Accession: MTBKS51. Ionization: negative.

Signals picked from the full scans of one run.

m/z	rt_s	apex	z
402.911	43	5.4e2	1
500.914	43	4.3e2	-
502.915	43	2.9e2	-
501.916	43	2.6e2	-
630.868	43	2.5e2	1
760.824	43	1.5e2	-
503.910	43	1.5e2	-
387.938	43	1.3e2	-
519.885	43	1.2e2	-
744.850	43	1.2e2	-
633.860	43	1.1e2	-
876.806	43	1.0e2	-
115.987	43	6.9e1	-
730.871	43	6.6e1	-
288.932	44	8.6e2	1
516.889	44	4.8e2	1
174.953	44	4.4e2	-
532.869	44	3.3e2	1
386.934	44	2.8e2	-
646.847	44	2.0e2	1
388.934	44	1.4e2	-
762.826	44	1.4e2	-
614.889	44	1.2e2	-
745.848	44	1.1e2	-
874.813	44	9.7e1	-
747.843	44	8.9e1	-
860.822	44	8.6e1	-
748.836	44	7.6e1	-
275.959	44	6.5e1	-
618.874	44	6.5e1	-
114.986	44	3.6e2	-
776.804	44	1.1e2	-
662.819	44	1.1e2	1
420.891	44	7.4e1	-
146.959	44	7.2e1	-
418.889	45	2.6e2	-
304.910	45	2.4e2	-
272.954	45	9.7e2	-
274.955	45	3.8e2	-
273.958	45	3.5e2	-
458.861	46	7.2e1	-
242.936	46	1.1e3	1
158.973	46	1.0e3	1
326.898	46	8.7e2	-
412.858	46	2.9e2	-
145.932	46	7.7e1	-
380.839	47	9.1e2	-
632.718	47	5.9e2	-
716.682	47	5.7e2	-
800.643	47	5.3e2	-
718.679	47	3.5e2	-
466.799	47	3.0e2	-
634.719	47	2.9e2	-
886.595	47	2.8e2	-
968.561	47	2.6e2	-
364.868	47	7.5e1	-
298.879	47	2.9e2	-
806.597	48	9.7e2	-
464.798	48	7.1e2	-
808.595	48	6.6e2	-
722.638	48	6.3e2	-
890.564	48	6.2e2	-
554.717	48	5.2e2	-
892.560	48	5.0e2	-
212.918	48	4.4e2	-
218.875	48	4.4e2	-
724.638	48	4.1e2	-
640.677	48	3.8e2	-
304.836	48	2.0e2	-
970.556	48	1.6e2	-
112.985	48	1.3e2	-
1320.347	48	1.1e2	-
214.917	48	8.3e1	-
128.956	48	2.8e3	1
302.835	48	6.6e2	-
386.798	48	5.9e2	-
382.838	48	2.7e2	-
790.623	48	1.2e2	-
538.734	49	2.9e2	-
118.929	49	7.6e2	-
612.664	49	1.7e2	-
104.034	50	3.1e2	-
173.102	50	2.0e2	-
145.058	50	5.3e2	-
162.934	51	4.4e3	-
970.542	51	5.2e2	-
164.938	51	4.6e2	-
146.964	51	2.5e2	-
438.771	51	2.2e2	-
844.566	51	2.2e2	-
876.595	51	1.2e2	-
465.789	51	9.4e2	-
364.838	51	9.3e2	-
740.625	51	4.0e2	-
639.674	51	3.2e2	-
366.838	51	2.4e2	-
437.772	51	8.9e1	-
245.042	52	1.3e2	-
195.049	52	9.1e1	-
146.043	53	1.0e2	-
107.992	53	7.5e1	-
165.039	53	7.4e1	-
333.057	54	6.4e1	-
602.997	55	1.2e2	-
135.027	55	7.7e1	-
703.947	55	8.7e1	-
318.738	56	9.5e1	-
363.006	56	1.3e2	-
397.977	56	9.3e1	-
678.925	56	7.9e1	-
158.043	56	7.7e1	-
404.097	57	2.0e3	-
604.163	57	4.6e2	-
262.054	57	3.3e2	-
405.106	57	3.2e2	-
577.980	57	1.3e2	-
263.890	57	1.3e2	-
945.121	57	1.1e2	-
505.054	57	1.0e2	-
575.003	57	1.0e2	-
232.889	57	7.6e1	-
649.172	57	6.5e1	-
439.073	57	1.7e3	-
566.149	57	1.0e3	1
601.125	57	7.3e2	1
377.080	57	7.2e2	-
175.021	57	6.9e2	-
1161.259	57	5.2e2	-
819.138	57	5.0e2	1
565.041	57	4.3e2	-
683.216	57	3.1e2	-
242.077	57	2.9e2	-
522.971	57	2.6e2	-
440.082	57	2.5e2	-
539.133	57	2.3e2	-
179.055	57	2.2e2	-
517.137	57	2.2e2	-
1004.207	57	2.0e2	-
917.125	57	1.3e2	-
1297.183	57	1.1e2	1
900.075	57	1.1e2	-
736.131	57	8.6e1	-
524.974	57	7.2e1	-
424.019	58	7.2e2	-
423.027	58	6.2e2	-
209.063	58	4.8e2	-
503.157	58	3.1e2	-
557.944	58	2.4e2	-
376.034	58	1.8e2	-
323.026	58	1.3e2	-
913.256	58	1.2e2	-
760.078	58	8.0e1	-
341.104	58	8.4e2	-
540.048	58	2.9e2	-
337.075	58	2.6e2	-
115.001	58	2.3e2	-
477.023	58	7.6e1	-
133.012	61	2.6e2	1
232.885	61	6.8e1	-
566.045	62	1.0e2	-
503.155	68	1.2e2	1
424.019	78	5.6e2	1
423.026	78	5.4e2	-
883.004	78	1.6e2	-
337.075	81	2.3e2	-
344.029	85	2.9e2	1
254.075	85	1.5e2	1
288.066	85	1.0e2	-
160.004	85	6.6e1	-
306.070	86	9.1e2	1
272.085	86	2.5e2	1
651.109	86	1.2e2	1
143.044	86	9.7e1	-
128.033	86	9.0e1	-
210.086	86	8.8e1	-
179.044	86	7.2e1	-
668.072	86	6.7e1	-
667.078	86	1.9e2	-
703.059	87	4.2e2	1
493.941	87	7.7e1	-
457.961	88	8.0e1	-
665.103	89	3.3e2	-
1024.134	89	2.5e3	1
1421.137	89	2.2e2	1
361.035	89	1.7e2	-
1690.249	89	1.7e2	-
1692.248	89	1.4e2	1
815.981	89	8.1e1	1
438.983	89	7.8e1	-
739.034	90	2.1e2	-
1422.124	90	1.3e2	1
1691.273	90	1.3e2	-
718.043	90	2.4e2	-
1077.055	90	9.3e1	-
1198.158	91	7.1e1	1
540.049	92	2.0e2	-
1021.131	92	2.8e2	-
1380.178	92	9.1e1	1
1023.129	92	6.8e1	-
1380.165	93	8.6e1	1
345.910	93	6.6e1	-
1152.005	94	1.2e2	1
756.011	95	7.0e2	-
757.007	95	8.4e2	1
755.006	96	2.8e3	-
770.968	97	2.8e2	-
868.937	97	1.0e2	1
361.041	97	2.3e2	-
1138.010	97	7.4e1	-
1130.008	98	7.3e2	1
759.004	98	1.4e2	-
772.972	98	1.1e2	-
227.022	98	8.2e1	-
740.038	98	7.8e1	-
769.965	98	9.7e2	-
741.018	98	3.3e2	1
362.031	98	1.0e2	-
849.930	98	8.1e1	-
520.076	98	6.9e1	1
691.015	98	6.8e1	-
161.984	99	2.7e2	1
1133.010	99	2.0e2	1
1100.048	99	1.3e2	-
240.999	99	1.2e2	-
362.027	99	1.1e2	1
867.933	99	8.5e1	-
850.927	99	8.3e1	-
1136.018	99	7.3e1	-
607.902	99	6.9e1	-
359.014	99	2.3e3	-
437.980	99	9.5e2	1
717.053	99	8.4e2	1
1129.003	99	3.8e2	-
116.016	99	2.5e2	1
290.981	99	9.7e1	-
358.595	100	1.2e3	-
739.036	100	2.8e2	-
797.012	100	1.8e2	-
637.098	100	1.6e2	-
1114.040	100	1.5e2	1
195.031	100	1.1e2	-
517.936	100	7.4e1	-
227.019	100	7.2e1	-
475.938	100	6.9e1	-
1128.011	100	6.8e1	-
360.010	100	2.1e3	-
358.467	100	1.2e3	-
1132.009	100	4.4e2	-
259.009	100	4.2e2	1
358.312	100	3.1e2	-
274.988	100	2.6e2	1
834.970	100	1.1e2	-
290.983	100	1.0e2	-
179.995	100	6.5e1	-
278.070	100	6.4e1	-
690.009	101	2.3e2	-
248.845	101	9.1e1	-
767.975	101	7.9e1	-
195.973	101	7.2e1	-
867.946	101	6.9e1	-
691.008	103	6.6e1	-
526.945	105	1.0e2	-
456.938	105	7.3e1	-
763.210	112	3.9e2	1
611.135	114	1.5e3	1
665.057	114	1.3e2	1
664.042	114	1.2e2	-
344.035	114	8.1e1	-
664.050	114	1.4e2	-
631.163	114	1.2e2	-
649.095	114	9.5e1	-
513.141	115	2.5e2	1
515.159	118	1.8e2	-
763.206	119	4.4e2	1
645.184	119	2.6e2	1
645.176	119	2.2e2	-
647.197	121	2.4e2	1
685.175	124	1.3e2	1
645.183	126	2.0e2	1
303.069	133	8.8e1	-
358.022	135	1.3e2	-
362.025	135	9.7e1	-
373.041	138	4.8e2	-
374.037	138	3.8e2	1
536.105	140	6.7e2	1
481.052	144	2.6e2	-
464.067	144	2.1e2	1
358.025	144	9.7e1	-
163.038	145	1.9e2	-
502.029	145	1.6e2	-
119.048	145	7.7e1	-
180.063	145	6.5e1	-
224.051	146	5.6e2	-
341.085	147	5.7e2	-
407.024	155	2.8e3	-
813.059	155	9.3e2	1
485.982	155	7.7e2	1
865.971	155	5.5e2	1
1274.018	155	4.6e2	-
851.016	155	3.1e2	-
1276.020	155	3.0e2	-
409.036	155	2.8e2	-
1273.011	155	2.8e2	-
463.045	155	2.7e2	-
835.040	155	2.1e2	1
733.104	155	1.8e2	-
410.032	155	1.6e2	-
164.019	155	1.5e2	-
853.013	155	1.3e2	-
786.013	155	1.3e2	1
893.018	155	7.9e1	-
477.024	155	7.5e1	1
290.983	155	7.2e1	-
406.632	155	1.2e3	-
406.500	155	8.6e2	-
1278.019	155	1.6e2	1
259.011	155	1.5e2	-
479.041	155	1.4e2	1
274.987	155	9.0e1	-
248.845	155	8.4e1	-
358.024	156	8.0e1	-
422.022	156	4.6e2	1
504.942	156	1.5e2	-
382.096	159	7.7e1	-
315.056	160	1.8e3	-
316.073	160	4.1e2	1
684.057	160	2.3e2	1
414.993	160	1.1e2	-
413.986	160	1.0e2	-
152.008	160	7.9e1	-
588.034	160	6.4e1	-
374.053	161	4.6e2	1
153.015	161	7.9e1	-
322.093	161	1.2e2	-
138.052	166	1.1e2	-
572.075	170	1.4e2	-
404.001	170	1.1e2	-
478.077	172	1.6e3	1
353.098	173	1.2e2	-
197.041	173	8.1e1	-
569.182	177	7.3e1	-
727.183	179	3.1e2	1
386.054	179	2.0e2	-
436.035	188	9.9e1	-
508.091	189	1.4e2	1
422.039	189	7.4e1	-
377.051	190	7.9e1	-
285.058	193	1.7e2	-
203.080	194	9.0e1	-
137.014	195	9.2e1	-
551.173	198	2.3e2	1
569.187	200	8.1e1	-
591.012	202	1.8e2	-
985.207	203	1.3e2	1
1038.122	203	8.8e1	-
493.088	203	2.6e3	-
494.094	203	2.4e3	-
940.155	203	5.7e2	-
428.100	203	3.8e2	-
993.068	203	2.3e2	-
572.056	203	2.1e2	-
496.100	203	1.7e2	-
860.203	203	1.1e2	-
995.068	203	9.8e1	-
429.109	203	8.2e1	-
447.682	204	6.9e2	-
815.148	204	4.7e2	1
895.106	204	3.9e2	1
450.046	204	3.5e2	-
479.040	204	2.6e2	1
527.009	204	2.0e2	-
942.152	204	1.8e2	-
1442.131	204	1.4e2	1
1397.097	204	9.0e1	1
290.980	204	8.9e1	-
248.844	204	7.1e1	-
447.547	204	3.5e2	-
948.020	204	3.2e2	1
388.069	204	3.0e2	-
917.087	204	1.7e2	1
919.069	204	1.5e2	1
463.045	204	1.3e2	1
933.059	204	1.2e2	-
927.103	204	8.9e1	-
545.969	205	1.6e2	1
451.046	205	2.2e2	-
137.016	206	1.1e2	-
385.110	207	2.3e2	-
224.060	207	9.8e1	-
537.190	207	9.4e1	-
901.256	209	4.1e2	1
160.038	210	8.2e1	1
388.069	211	5.4e2	1
446.111	213	1.7e2	-
755.196	214	2.1e2	-
521.197	221	1.2e2	-
508.092	222	1.9e2	-
247.060	222	8.2e1	-
771.191	224	8.2e2	1
1480.425	224	9.1e1	-
